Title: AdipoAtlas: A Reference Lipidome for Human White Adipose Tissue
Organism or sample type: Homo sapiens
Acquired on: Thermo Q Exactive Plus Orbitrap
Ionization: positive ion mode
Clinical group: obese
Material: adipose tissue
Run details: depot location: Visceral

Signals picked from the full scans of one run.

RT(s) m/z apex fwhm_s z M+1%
957 214.084 1.4e6 16 - -
959 159.030 9.1e5 40 - -
959 103.956 1.3e6 50 - -
959 779.539 5.2e5 26 - -
960 164.013 1.0e6 9 - -
961 532.470 3.7e6 8 1 35
961 786.524 6.4e5 11 - -
962 146.980 3.9e6 3 - -
962 585.449 9.1e5 8 1 42
962 219.174 4.9e5 9 1 18
963 492.477 3.4e6 8 1 34
963 568.303 5.6e5 5 1 36
964 339.289 2.8e6 6 - -
964 742.560 2.6e6 6 1 41
964 569.541 1.3e6 5 - -
964 647.539 7.3e5 9 - -
964 413.377 6.7e5 10 1 42
964 599.503 4.8e5 5 1 45
964 764.542 4.4e6 5 1 44
964 118.065 1.9e6 6 - -
964 184.073 1.4e6 4 - -
964 186.044 9.1e5 472 - -
965 146.980 3.6e6 6 - -
965 809.588 1.5e6 8 1 30
965 545.456 7.9e5 8 1 44
965 792.575 4.8e5 7 1 54
965 580.493 3.7e6 8 1 37
965 368.388 1.6e6 11 1 24
965 551.503 1.4e6 7 1 39
965 797.529 9.7e5 10 - -
965 371.358 7.4e5 10 - -
965 340.293 7.2e5 5 - -
965 716.567 6.6e5 12 1 58
965 691.575 6.4e5 7 1 40
966 430.375 5.1e5 8 - -
966 141.000 4.4e6 16 - -
966 236.071 9.9e5 13 1 10
968 385.346 6.5e5 7 - -
968 775.547 6.5e5 10 1 54
968 862.624 3.8e6 9 1 56
968 740.558 2.8e6 12 - -
968 125.986 1.1e6 47 - -
968 703.600 7.3e5 4 1 65
968 104.107 5.4e5 20 - -
968 844.614 5.0e5 6 - -
969 370.355 4.9e6 11 - -
969 884.606 4.3e6 8 1 50
969 770.569 2.0e6 11 1 51
969 739.526 7.3e5 6 1 32
969 102.092 3.9e6 15 - -
969 559.489 2.3e6 10 - -
969 757.042 5.6e5 10 2 103
969 783.514 4.7e5 7 1 52
970 371.264 1.9e6 9 2 57
971 125.000 2.6e6 5 - -
971 722.548 2.5e6 8 2 68
971 727.060 5.3e5 12 - -
971 560.492 5.2e5 6 - -
971 537.507 4.9e6 11 1 22
971 832.584 3.9e6 13 1 63
971 828.551 2.5e6 16 1 50
971 755.037 5.0e5 9 - -
972 114.092 1.2e6 8 - -
972 175.891 1.1e6 11 - -
972 391.777 5.6e5 8 2 53
972 146.980 3.3e6 4 - -
972 723.550 1.5e6 6 - -
972 723.885 6.2e5 5 - -
972 858.600 6.1e5 10 1 60
972 636.496 5.1e5 15 1 46
973 1406.142 5.5e6 9 1 96
973 726.058 3.6e6 9 - -
973 1409.150 7.0e5 9 - -
973 1078.345 4.9e5 6 - -
974 141.000 4.1e6 7 - -
974 214.095 1.2e6 37 - -
974 1076.840 8.4e5 8 2 129
974 1429.127 7.7e5 12 1 62
974 766.564 9.1e5 10 1 23
975 212.074 1.9e6 110 - -
975 445.367 1.3e6 15 - -
975 185.077 8.1e5 9 - -
975 159.011 1.8e6 27 - -
975 214.084 1.2e6 7 - -
975 1077.844 7.0e5 7 - -
976 1408.148 2.1e6 9 - -
976 1428.123 8.2e5 13 - -
977 790.574 2.3e6 16 - -
977 742.534 9.0e5 15 1 23
977 1443.220 5.5e5 6 - -
977 141.000 3.9e6 3 - -
977 114.092 1.5e6 12 - -
977 1441.214 1.1e6 7 - -
977 766.538 6.2e5 15 - -
978 791.577 1.2e6 18 - -
978 105.954 5.9e5 25 - -
979 741.530 2.1e6 16 - -
979 164.013 9.7e5 42 - -
979 1442.217 9.5e5 8 - -
979 526.293 8.5e5 11 - -
979 1409.104 7.4e5 7 - -
979 743.092 5.9e5 11 2 94
980 146.980 3.7e6 9 - -
980 214.084 1.2e6 8 - -
981 544.303 2.6e6 11 1 32
981 737.640 2.0e6 12 - -
981 361.273 1.4e6 10 - -
981 1410.108 7.7e5 7 - -
981 828.616 5.1e5 8 1 44
981 793.543 2.4e6 11 1 47
981 790.537 5.7e5 7 1 60
981 228.069 5.1e5 945 - -
982 786.540 6.4e5 11 1 44
982 585.449 6.2e5 8 1 46
982 728.519 3.2e6 9 1 43
982 741.655 8.1e5 10 - -
982 1435.121 7.3e5 6 - -
983 149.023 1.9e6 22 - -
983 796.506 5.2e5 7 1 45
984 740.046 8.8e5 7 1 43
984 708.544 3.5e6 11 1 18
985 751.571 2.0e6 10 - -
985 764.522 1.2e6 8 1 38
985 1436.124 6.0e5 9 - -
985 732.584 5.6e5 7 - -
985 118.065 2.1e6 26 - -
985 215.089 1.5e6 81 - -
986 141.000 4.1e6 10 - -
986 752.575 8.7e5 10 - -
986 739.597 5.3e5 9 1 45
986 732.597 5.0e5 16 - -
986 752.558 4.9e5 14 2 54
987 146.980 3.1e6 6 - -
987 822.522 1.5e6 12 1 51
987 770.509 8.5e5 16 - -
987 782.605 4.9e5 5 - -
987 214.084 1.3e6 5 - -
987 160.023 6.5e5 51 - -
988 755.037 4.7e5 8 - -
988 741.562 1.4e6 16 1 22
988 779.543 1.1e6 12 - -
988 748.527 7.0e5 15 - -
988 1465.103 4.9e5 3 - -
989 722.511 1.3e6 12 1 59
989 606.509 1.2e6 14 1 50
989 792.590 1.2e6 17 1 65
989 214.085 1.3e6 6 - -
990 212.074 2.1e6 119 - -
990 732.587 8.5e5 8 1 45
991 740.559 2.9e6 16 - -
991 1464.100 4.7e5 10 - -
991 782.604 1.0e6 7 1 50
991 732.519 8.6e5 12 - -
992 177.055 1.6e6 17 - -
992 780.044 9.7e5 9 - -
993 732.587 7.1e5 4 - -
994 766.574 2.6e6 19 1 46
994 627.534 2.5e6 9 1 49
994 872.538 1.7e6 12 - -
994 904.590 1.6e6 9 1 55
994 821.528 7.8e5 9 - -
994 195.640 6.6e5 11 - -
994 888.567 5.5e5 8 - -
994 818.060 5.0e5 6 - -
994 806.556 1.5e6 7 - -
994 805.052 1.0e6 9 - -
994 700.572 4.9e5 8 1 52
995 214.084 1.3e6 9 - -
995 159.030 8.5e5 8 - -
995 820.524 1.1e6 12 - -
995 214.085 9.2e5 4 - -
996 146.980 3.3e6 7 - -
996 887.563 1.0e6 9 - -
996 873.541 8.5e5 12 - -
996 782.617 5.1e5 12 1 58
996 118.065 2.0e6 5 - -
997 811.593 1.5e6 13 1 18
997 830.566 3.3e6 11 1 60
997 574.314 1.4e6 11 - -
997 361.273 1.3e6 12 - -
997 520.303 7.1e5 13 1 36
997 817.558 6.4e5 7 1 66
997 732.587 6.3e5 5 - -
997 522.597 5.2e5 10 1 52
999 149.023 1.6e6 5 - -
999 214.084 1.1e6 7 - -
999 792.550 9.8e5 9 2 86
999 556.303 5.5e5 12 - -
1000 146.980 2.6e6 8 - -
1000 698.571 5.9e5 11 1 56
1000 578.511 1.6e6 8 1 42
1000 199.188 1.5e6 12 - -
1000 114.092 1.4e6 37 - -
1000 520.436 6.2e5 10 - -
1000 1171.833 4.9e5 9 - -
1000 575.317 4.9e5 8 - -
1001 834.599 2.6e6 16 - -
1001 717.590 1.5e6 12 1 41
1002 558.536 1.2e6 10 1 17
1002 1336.074 5.4e5 8 1 99
1002 141.000 4.0e6 11 - -
1002 118.065 2.1e6 4 - -
1002 214.084 1.3e6 5 - -
1002 768.590 5.6e5 8 1 51
1005 557.533 5.8e6 11 - -
1005 740.522 3.2e6 11 1 56
1005 791.577 2.2e6 13 - -
1005 632.524 1.8e6 11 1 45
1005 835.603 1.6e6 13 - -
1005 189.640 1.5e6 12 2 15
1005 767.542 1.1e6 12 - -
1005 524.503 8.0e5 7 - -
1005 189.891 5.9e5 15 - -
1005 398.762 5.7e5 11 - -
1006 159.030 1.0e6 23 - -
1006 214.084 1.2e6 10 - -
1007 758.522 1.0e6 13 - -
1007 1159.332 8.9e5 7 - -
1007 787.593 2.6e6 16 - -
1007 766.537 1.8e6 12 - -
1007 610.184 1.3e6 8 1 53
1007 784.621 8.1e5 15 - -
1007 769.559 7.4e5 16 - -
1008 759.535 1.3e6 8 - -
1009 146.980 2.4e6 5 - -
1009 1172.840 6.7e5 11 - -
1010 1159.833 1.1e6 13 2 70
1010 816.590 9.1e5 13 1 48
1010 758.625 8.1e5 11 - -
1010 1463.150 5.3e5 8 1 65
1010 790.573 3.6e6 16 - -
1010 788.597 5.9e5 12 - -
1010 782.055 5.8e5 16 - -
1011 794.060 1.2e6 12 - -
1011 214.095 1.3e6 42 - -
1011 214.084 1.1e6 6 - -
1012 770.061 7.4e5 15 - -
1012 146.980 2.8e6 3 - -
1012 781.052 2.6e6 16 - -
1012 759.608 9.9e5 6 - -
1013 118.065 2.0e6 4 - -
1013 550.314 6.8e5 10 - -
1013 1172.338 5.6e5 16 1 105
1013 492.441 5.7e5 7 1 41
1014 102.092 3.9e6 2 - -
1014 793.557 1.3e6 11 - -
1015 159.011 1.7e6 40 - -
1015 177.055 1.9e6 21 - -
1015 103.956 9.2e5 8 - -
1016 848.537 3.6e6 10 1 42
1016 146.980 3.1e6 7 - -
1016 796.524 1.9e6 15 1 47
1016 727.572 1.9e6 12 1 44
1016 794.562 6.6e5 11 2 48
1016 337.273 5.2e5 8 - -
1016 838.509 5.1e5 9 1 52
1017 874.553 7.8e5 31 - -
1018 495.440 2.5e6 11 - -
1018 214.084 1.3e6 9 - -
1019 758.540 7.0e5 4 - -
1019 215.087 7.9e5 63 - -
1020 141.000 3.9e6 15 - -
1020 716.522 1.9e6 13 1 49
1020 149.023 1.8e6 20 - -
1020 742.537 1.4e6 17 - -
1020 535.433 1.3e6 8 1 46
1021 531.481 8.2e5 9 - -
1021 561.449 3.0e6 11 1 41
1021 748.527 1.8e6 10 - -
1021 496.444 8.7e5 11 1 24
1022 146.980 3.0e6 4 - -
1022 743.541 7.2e5 12 1 26
1023 778.072 1.0e6 8 2 89
1023 285.242 8.7e5 11 - -
1023 739.571 8.3e5 10 - -
1023 159.030 8.1e5 4 - -
1023 257.211 7.1e5 8 - -
1023 539.467 5.5e5 11 - -
1023 818.605 1.3e6 25 1 58
1023 749.530 9.6e5 8 - -
1023 791.080 7.4e5 18 - -
1023 719.596 5.7e5 11 - -
1024 530.478 2.1e6 11 - -
1024 558.500 7.3e5 15 - -
1024 708.511 9.5e5 11 - -
1024 779.076 4.8e5 11 - -
1025 806.566 5.5e6 38 - -
1025 690.543 4.6e6 12 1 43
1025 102.092 3.6e6 15 - -
1025 843.581 2.1e6 19 1 51
1025 685.435 1.2e6 13 1 44
1025 774.542 9.1e5 7 1 52
1025 188.401 6.3e5 12 - -
1025 557.497 3.7e6 14 - -
1025 776.096 1.1e6 13 1 21
1025 822.540 5.6e5 27 - -
1025 339.289 5.3e5 10 - -
1026 118.065 2.1e6 9 - -
1026 214.085 1.5e6 11 - -
1026 682.486 6.3e5 12 1 30
1027 214.084 1.3e6 7 - -
1027 751.599 4.7e5 15 - -
1027 681.483 2.7e6 10 - -
1028 522.524 1.5e6 10 - -
1028 146.980 3.0e6 3 - -
1028 757.624 6.5e5 11 - -
1028 764.603 6.0e5 6 2 66
1029 311.258 8.8e5 14 - -
1029 782.075 6.8e5 10 - -
1029 523.528 5.7e5 9 1 24
1030 141.000 4.2e6 6 - -
1031 747.572 5.6e6 15 - -
1031 114.092 1.4e6 10 - -
1033 789.559 3.4e6 15 - -
1033 807.570 2.7e6 39 - -
1033 748.575 1.4e6 17 - -
1033 774.589 1.2e6 21 - -
1034 177.055 1.8e6 13 - -
1034 214.084 1.4e6 12 - -
1034 102.092 3.9e6 7 - -
1034 141.000 3.8e6 2 - -
1035 768.551 9.9e5 15 1 41
1035 790.560 9.8e5 11 - -
1036 184.073 2.6e6 7 - -
1036 738.540 9.3e5 14 - -
1036 804.529 6.6e5 12 - -
1036 856.543 6.1e5 10 1 59
1036 711.566 5.7e5 9 - -
1036 814.571 2.2e6 11 1 54
1036 114.092 1.3e6 6 - -
1036 565.482 5.0e5 17 - -
1037 146.980 3.4e6 9 - -
1037 177.055 2.0e6 2 - -
1038 214.085 1.2e6 11 - -
1038 103.956 9.7e5 11 - -
1039 547.472 3.6e6 18 1 38
1039 796.584 3.2e6 14 1 51
1039 603.438 1.2e6 9 - -
1040 149.023 1.9e6 47 - -
1040 214.095 1.2e6 22 - -
1040 745.594 5.1e5 7 - -
1041 118.065 2.2e6 11 - -
1041 674.511 6.7e5 10 - -
1042 146.980 3.0e6 7 - -
1042 184.073 2.0e6 2 - -
1042 177.055 2.0e6 12 - -
1042 692.558 1.6e6 13 - -
1042 658.540 7.2e5 11 1 62
1042 337.273 6.9e5 12 - -
1042 727.536 5.3e5 9 1 19
1042 604.442 4.7e5 11 - -
1042 285.242 7.3e5 9 - -
1043 773.528 6.3e5 12 1 28
1043 141.000 4.6e6 12 - -
1043 159.030 9.5e5 5 - -
1044 214.084 1.5e6 11 - -
1046 102.092 3.1e6 7 - -
1046 146.980 2.9e6 5 - -
1046 746.509 2.8e6 10 1 48
1046 184.073 2.3e6 7 - -
1046 573.487 2.2e6 11 1 50
1046 772.524 1.3e6 12 - -
1046 629.454 8.5e5 16 1 49
1046 693.562 7.6e5 14 - -
1046 613.480 5.1e6 15 1 45
1046 718.574 3.4e6 19 1 43
1046 816.587 2.1e6 15 1 54
1046 798.600 9.1e5 27 - -
1046 591.498 8.0e5 7 1 35
1047 780.529 8.7e5 12 - -
1047 776.558 4.9e5 13 - -
1049 215.089 1.6e6 126 - -
1050 102.092 3.6e6 5 - -
1050 832.543 9.0e5 13 1 46
1050 790.571 4.5e6 18 1 49
1050 1098.012 1.2e6 8 1 80
1050 576.475 9.8e5 11 1 42
1051 214.095 1.4e6 6 - -
1051 103.956 1.0e6 12 - -
1051 146.980 3.1e6 4 - -
1051 118.065 1.9e6 7 - -
1052 114.092 1.4e6 40 - -
1052 214.095 1.2e6 7 - -
1053 146.980 3.0e6 2 - -
1053 103.956 1.0e6 14 - -
1053 141.000 4.5e6 8 - -
1053 214.084 1.4e6 9 - -
1054 177.055 2.2e6 5 - -
1054 832.582 1.3e6 12 1 53
1054 820.621 9.7e5 16 1 53
1054 836.613 1.7e6 17 - -
1055 102.092 3.3e6 12 - -
1055 146.980 3.1e6 3 - -
1055 1128.023 7.7e5 5 1 65
1057 177.055 2.0e6 24 - -
1057 794.567 9.7e5 19 - -
1057 640.499 1.8e6 6 - -
1057 722.509 1.4e6 9 1 40
1057 727.546 1.4e6 10 1 24
1057 586.517 6.7e5 7 1 48
